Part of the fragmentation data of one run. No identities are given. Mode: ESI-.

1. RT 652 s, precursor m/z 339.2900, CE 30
[
94.127:0.096
183.062:0.083
215.193:0.089
251.968:0.110
295.226:0.096
339.287:1.000
]

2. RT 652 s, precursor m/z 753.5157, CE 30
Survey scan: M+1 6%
[
140.012:0.142
257.227:0.185
258.232:0.224
259.236:0.094
269.249:0.479
270.251:0.668
271.254:0.352
277.217:0.375
301.216:0.531
302.221:1.000
303.224:0.752
304.228:0.234
467.293:0.105
753.518:0.260
]

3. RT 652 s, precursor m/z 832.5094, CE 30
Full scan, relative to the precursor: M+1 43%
[
132.000:0.053
140.012:0.060
257.227:0.237
269.248:0.530
301.217:1.000
301.257:0.087
302.222:0.097
466.297:0.133
750.505:0.224
751.510:0.066
]

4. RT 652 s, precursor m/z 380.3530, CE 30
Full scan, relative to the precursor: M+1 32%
[
82.477:0.130
93.492:0.110
109.344:0.135
181.067:0.141
191.228:0.116
380.354:1.000
]

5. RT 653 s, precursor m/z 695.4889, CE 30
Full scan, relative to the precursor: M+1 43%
[
88.293:1.000
119.603:0.951
159.857:0.955
165.205:0.893
]

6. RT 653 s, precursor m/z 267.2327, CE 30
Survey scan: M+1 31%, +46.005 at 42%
[
267.198:0.062
267.232:1.000
]

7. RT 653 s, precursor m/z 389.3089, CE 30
[
59.014:1.000
62.304:0.054
67.207:0.056
171.343:0.060
]

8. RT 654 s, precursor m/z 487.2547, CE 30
[
53.986:0.515
59.014:1.000
70.275:0.402
89.370:0.404
91.290:0.398
91.643:0.390
116.650:0.392
141.734:0.339
]

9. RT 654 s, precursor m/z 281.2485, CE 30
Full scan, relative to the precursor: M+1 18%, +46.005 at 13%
[
237.185:0.005
281.249:1.000
]

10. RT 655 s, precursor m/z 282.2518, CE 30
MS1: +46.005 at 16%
[
83.492:0.072
87.668:0.079
170.975:0.077
282.252:1.000
]

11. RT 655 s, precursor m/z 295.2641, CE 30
[
66.672:0.173
104.174:0.182
120.639:0.158
128.241:0.206
133.872:0.189
148.309:0.204
154.774:0.177
218.461:0.162
295.265:1.000
]

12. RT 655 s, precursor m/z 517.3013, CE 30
[
59.014:1.000
75.104:0.373
441.583:0.475
]

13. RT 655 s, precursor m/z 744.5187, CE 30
[
253.216:1.000
255.231:0.169
267.234:0.608
268.237:0.290
281.249:0.705
283.263:0.255
295.226:0.283
317.205:0.175
358.060:0.157
660.058:0.198
]

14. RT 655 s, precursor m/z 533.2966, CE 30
[
58.075:0.726
113.062:1.000
122.134:0.698
322.904:0.716
]

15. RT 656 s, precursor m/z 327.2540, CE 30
[
59.014:0.360
102.958:0.250
126.107:0.216
309.243:0.259
327.257:1.000
]

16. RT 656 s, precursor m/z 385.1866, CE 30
[
59.014:1.000
87.009:0.637
113.061:0.714
119.903:0.448
369.289:0.642
385.183:0.710
]

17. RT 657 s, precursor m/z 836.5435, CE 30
[
100.541:0.428
108.285:0.406
182.086:0.542
288.454:0.440
301.217:1.000
313.409:0.495
836.554:0.495
]

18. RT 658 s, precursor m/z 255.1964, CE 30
[
255.122:0.008
255.162:0.009
255.197:0.126
255.232:1.000
255.260:0.016
]

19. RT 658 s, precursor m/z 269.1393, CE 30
[
126.876:1.000
]

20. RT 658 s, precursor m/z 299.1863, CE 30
[
59.014:0.885
87.009:0.586
96.947:0.407
99.045:0.427
262.859:0.357
299.189:1.000
]

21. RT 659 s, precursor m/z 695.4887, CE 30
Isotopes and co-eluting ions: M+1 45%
[
142.134:0.855
149.850:0.791
198.976:0.757
523.168:0.898
543.654:0.906
642.041:1.000
]

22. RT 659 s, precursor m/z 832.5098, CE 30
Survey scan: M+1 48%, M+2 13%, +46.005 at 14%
[
151.936:0.128
164.065:0.120
257.226:0.171
265.099:0.136
269.249:0.433
279.128:0.134
301.217:1.000
401.982:0.125
466.299:0.146
750.513:0.172
]

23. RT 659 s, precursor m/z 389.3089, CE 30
[
57.973:0.061
59.014:1.000
82.888:0.058
112.986:0.058
]

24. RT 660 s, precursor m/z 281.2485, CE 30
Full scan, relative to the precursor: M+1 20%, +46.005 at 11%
[
281.141:0.006
281.165:0.005
281.182:0.010
281.249:1.000
281.330:0.007
]

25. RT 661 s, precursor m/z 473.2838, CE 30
[
59.014:0.322
104.111:0.065
193.185:0.076
473.282:1.000
]

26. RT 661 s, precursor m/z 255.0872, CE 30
[
123.125:1.000
]

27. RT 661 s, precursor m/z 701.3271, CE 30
[
110.147:0.125
232.074:0.127
251.202:1.000
252.206:0.321
253.218:0.449
254.221:0.182
265.219:0.202
267.233:0.435
268.236:0.264
269.249:0.324
281.249:0.296
282.251:0.141
635.011:0.138
]

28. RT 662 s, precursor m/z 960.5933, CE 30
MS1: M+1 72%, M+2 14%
[
101.743:0.049
134.527:0.052
141.017:1.000
142.008:0.056
144.628:0.051
168.658:0.046
221.481:0.053
377.328:0.057
]

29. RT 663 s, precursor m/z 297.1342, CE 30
[
113.976:1.000
]

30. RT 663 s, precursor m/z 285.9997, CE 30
[
53.024:0.276
59.014:1.000
82.926:0.285
99.044:0.305
170.937:0.262
]

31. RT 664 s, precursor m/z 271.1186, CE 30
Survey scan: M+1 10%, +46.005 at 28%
[
57.035:0.243
271.119:1.000
]

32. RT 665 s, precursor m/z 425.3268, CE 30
[
57.035:0.413
59.014:1.000
89.847:0.366
183.761:0.356
192.351:0.400
]

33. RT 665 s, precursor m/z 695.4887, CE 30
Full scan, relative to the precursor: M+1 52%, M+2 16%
[
325.218:0.999
434.382:0.890
541.814:1.000
565.159:0.979
]

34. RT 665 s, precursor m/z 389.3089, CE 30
[
59.014:1.000
81.025:0.072
298.329:0.064
298.921:0.072
]

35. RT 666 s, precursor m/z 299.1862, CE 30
[
59.014:0.848
87.008:0.531
111.896:0.388
281.215:0.385
299.189:1.000
]

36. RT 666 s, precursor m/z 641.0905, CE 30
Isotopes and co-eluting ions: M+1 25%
[
82.880:0.334
94.997:1.000
98.811:0.410
143.675:0.444
159.221:0.368
543.052:0.440
]

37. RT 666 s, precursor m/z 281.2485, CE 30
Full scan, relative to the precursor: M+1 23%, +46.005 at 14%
[
237.186:0.007
281.249:1.000
]

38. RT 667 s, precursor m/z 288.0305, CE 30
[
59.014:1.000
185.963:0.062
203.973:0.126
227.974:0.186
]

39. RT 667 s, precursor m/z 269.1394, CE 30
[
116.011:1.000
]

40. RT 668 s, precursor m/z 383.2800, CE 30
[
57.178:0.364
58.092:0.317
59.014:0.542
72.422:0.336
158.279:0.359
368.787:0.357
383.278:1.000
]

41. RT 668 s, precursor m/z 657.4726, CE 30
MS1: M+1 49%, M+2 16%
[
280.699:0.815
311.340:0.825
334.126:0.891
555.711:1.000
]

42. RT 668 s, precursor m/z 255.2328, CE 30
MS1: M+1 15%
[
87.009:0.006
255.232:1.000
]

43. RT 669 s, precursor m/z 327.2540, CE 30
[
59.014:0.351
138.103:0.161
168.065:0.179
168.083:0.161
238.134:0.189
327.257:1.000
]

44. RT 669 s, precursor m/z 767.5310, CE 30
[
225.907:0.150
281.250:0.353
282.253:0.463
283.255:0.349
303.232:0.309
304.237:1.000
305.239:0.745
306.244:0.258
573.088:0.202
]

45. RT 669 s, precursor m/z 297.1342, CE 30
[
172.878:1.000
]

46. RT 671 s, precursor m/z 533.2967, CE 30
[
59.014:1.000
99.045:0.580
104.111:0.599
120.974:0.500
129.982:0.481
173.983:0.521
268.743:0.609
413.212:0.486
421.255:0.532
]

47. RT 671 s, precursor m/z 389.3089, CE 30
[
59.014:1.000
64.226:0.067
]

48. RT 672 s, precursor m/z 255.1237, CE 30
[
100.972:0.488
255.124:1.000
]

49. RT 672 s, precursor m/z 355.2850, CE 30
[
59.014:0.726
87.009:0.443
132.994:0.318
355.288:1.000
]

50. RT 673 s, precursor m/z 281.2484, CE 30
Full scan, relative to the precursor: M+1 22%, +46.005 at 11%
[
237.187:0.007
281.249:1.000
]

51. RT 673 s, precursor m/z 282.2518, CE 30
[
97.862:0.093
164.429:0.078
184.759:0.071
282.252:1.000
]

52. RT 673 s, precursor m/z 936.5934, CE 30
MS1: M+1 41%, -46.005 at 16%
[
111.819:0.056
141.017:1.000
187.502:0.054
216.619:0.059
547.179:0.060
]

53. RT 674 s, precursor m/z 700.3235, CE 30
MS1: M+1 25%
[
253.219:0.525
265.219:1.000
267.234:0.864
269.248:0.371
279.233:0.874
281.247:0.550
331.971:0.264
526.942:0.252
]

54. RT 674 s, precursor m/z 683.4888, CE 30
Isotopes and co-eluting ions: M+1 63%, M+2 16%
[
114.305:0.833
141.657:0.755
154.655:0.832
200.197:1.000
216.888:0.827
218.856:0.885
379.604:0.833
]

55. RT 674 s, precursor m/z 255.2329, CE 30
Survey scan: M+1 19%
[
87.009:0.006
255.233:1.000
]

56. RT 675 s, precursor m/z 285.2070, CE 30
[
59.014:0.825
73.911:0.223
87.009:0.208
280.834:0.200
285.205:1.000
]

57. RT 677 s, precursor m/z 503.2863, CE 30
[
59.014:1.000
64.033:0.565
172.083:0.471
392.365:0.534
]

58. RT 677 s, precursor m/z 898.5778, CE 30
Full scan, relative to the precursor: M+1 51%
[
141.017:1.000
207.391:0.189
267.351:0.235
]

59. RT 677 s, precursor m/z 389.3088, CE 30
[
59.014:1.000
71.420:0.064
96.141:0.059
144.674:0.065
259.117:0.077
]

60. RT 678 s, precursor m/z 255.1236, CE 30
[
53.034:1.000
]

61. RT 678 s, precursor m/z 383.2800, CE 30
[
51.815:0.450
59.014:0.542
64.342:0.421
185.019:0.381
383.278:1.000
]

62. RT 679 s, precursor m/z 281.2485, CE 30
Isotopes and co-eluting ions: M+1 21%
[
281.141:0.007
281.183:0.009
281.249:1.000
281.331:0.007
]

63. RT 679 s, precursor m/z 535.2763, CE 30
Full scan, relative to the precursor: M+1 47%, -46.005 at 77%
[
59.014:1.000
139.966:0.829
328.712:0.792
355.279:0.974
393.806:0.774
]

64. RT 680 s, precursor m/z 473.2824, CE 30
[
59.014:0.222
62.877:0.066
67.410:0.061
78.318:0.063
85.556:0.068
91.515:0.065
273.049:0.064
473.283:1.000
]

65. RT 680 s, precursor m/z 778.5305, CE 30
[
227.201:0.330
241.217:0.896
241.246:0.076
255.233:1.000
257.228:0.082
258.232:0.098
269.249:0.718
295.265:0.237
296.269:0.248
301.217:0.311
302.223:0.356
303.227:0.225
704.523:0.523
778.524:0.124
]

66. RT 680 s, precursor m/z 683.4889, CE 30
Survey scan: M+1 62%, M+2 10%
[
207.231:0.944
526.648:1.000
]

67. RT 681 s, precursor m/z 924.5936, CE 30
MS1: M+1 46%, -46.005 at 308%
[
141.017:1.000
279.232:0.116
281.245:0.069
445.185:0.062
559.795:0.062
660.906:0.066
735.314:0.073
911.740:0.069
]

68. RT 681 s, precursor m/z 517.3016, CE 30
[
57.967:0.536
59.014:1.000
87.009:0.500
315.247:0.566
]

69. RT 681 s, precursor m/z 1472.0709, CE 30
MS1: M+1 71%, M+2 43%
[
241.217:0.401
267.233:1.000
279.233:0.107
281.250:0.110
438.264:0.068
688.494:0.316
]

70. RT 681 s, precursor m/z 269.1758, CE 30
[
72.993:0.484
269.177:1.000
]

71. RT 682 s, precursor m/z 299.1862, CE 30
[
56.939:0.325
59.014:0.802
87.009:0.800
88.896:0.406
275.177:0.408
299.189:1.000
]

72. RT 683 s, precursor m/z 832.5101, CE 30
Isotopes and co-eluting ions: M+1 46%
[
113.029:0.347
301.219:1.000
671.684:0.435
757.569:0.491
]

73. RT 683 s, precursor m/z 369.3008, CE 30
[
59.014:1.000
254.958:0.590
339.948:0.669
]

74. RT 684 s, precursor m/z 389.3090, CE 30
[
59.014:1.000
62.092:0.056
87.009:0.121
343.130:0.060
]

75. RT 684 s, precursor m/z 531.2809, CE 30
[
59.014:1.000
102.945:0.667
244.088:0.509
254.714:0.658
271.851:0.647
]

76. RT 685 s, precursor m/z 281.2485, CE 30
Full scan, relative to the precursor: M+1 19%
[
237.186:0.007
281.249:1.000
]

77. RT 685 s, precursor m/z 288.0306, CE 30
[
59.014:1.000
185.963:0.058
203.973:0.123
227.973:0.155
228.980:0.042
]

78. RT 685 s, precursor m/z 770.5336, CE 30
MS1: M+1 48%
[
253.218:0.059
267.235:0.079
279.233:1.000
280.236:0.379
281.246:0.281
282.252:0.151
283.263:0.247
770.532:0.187
]

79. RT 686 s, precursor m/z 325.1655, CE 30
[
317.789:1.000
]

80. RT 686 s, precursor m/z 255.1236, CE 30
[
243.894:0.521
255.124:1.000
]

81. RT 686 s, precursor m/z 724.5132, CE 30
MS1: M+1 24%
[
78.944:0.803
205.106:1.000
243.890:0.786
]

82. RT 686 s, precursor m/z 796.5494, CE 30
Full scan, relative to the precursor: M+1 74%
[
132.956:0.362
277.219:0.878
279.234:0.727
301.218:1.000
315.731:0.406
339.850:0.390
650.689:0.392
796.554:0.520
]

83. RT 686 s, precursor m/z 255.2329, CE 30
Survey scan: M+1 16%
[
255.125:0.013
255.161:0.017
255.197:0.137
255.232:1.000
255.261:0.015
]

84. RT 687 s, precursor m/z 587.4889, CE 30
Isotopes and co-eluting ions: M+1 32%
[
69.252:0.927
71.881:0.950
82.470:0.888
112.473:0.852
165.590:1.000
176.537:0.940
226.794:0.964
379.508:0.928
]

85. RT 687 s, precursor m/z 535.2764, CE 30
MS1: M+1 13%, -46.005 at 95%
[
59.014:1.000
59.065:0.455
412.093:0.490
]

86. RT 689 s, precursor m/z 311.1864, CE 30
[
223.208:1.000
]

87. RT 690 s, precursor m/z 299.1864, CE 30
[
59.014:0.805
87.009:0.882
176.134:0.308
199.161:0.335
267.158:0.400
299.190:1.000
]

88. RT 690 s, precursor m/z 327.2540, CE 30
[
59.014:0.539
68.939:0.175
113.061:0.222
284.813:0.182
309.242:0.218
327.256:1.000
]

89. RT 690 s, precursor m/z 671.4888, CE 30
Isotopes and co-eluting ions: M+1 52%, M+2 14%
[
72.948:0.831
229.100:0.975
444.183:0.844
513.853:1.000
]

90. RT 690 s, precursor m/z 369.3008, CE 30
[
59.014:0.569
88.106:0.195
287.229:0.235
369.305:1.000
]

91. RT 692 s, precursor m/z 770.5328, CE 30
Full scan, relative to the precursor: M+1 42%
[
111.976:0.118
202.914:0.128
253.219:0.410
255.232:0.159
267.231:0.547
279.233:1.000
280.238:0.334
281.246:0.259
282.252:0.244
283.263:0.238
295.265:0.265
432.098:0.105
443.422:0.114
770.542:0.218
]

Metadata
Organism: Caenorhabditis elegans
Instrument: Thermo Orbitrap ID-X Tribrid
Run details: time: day 1 adult; medium: NGM plates with OP50, 51 mM NaCl; genotype: wild type; material: whole worms (day 1 adults); method: negative mode lipidomics, C18; chromatography: Reversed phase; Thermo Accucore Vanquish C18+ UHPLC (100 x 2.1mm, 1.5um)
Data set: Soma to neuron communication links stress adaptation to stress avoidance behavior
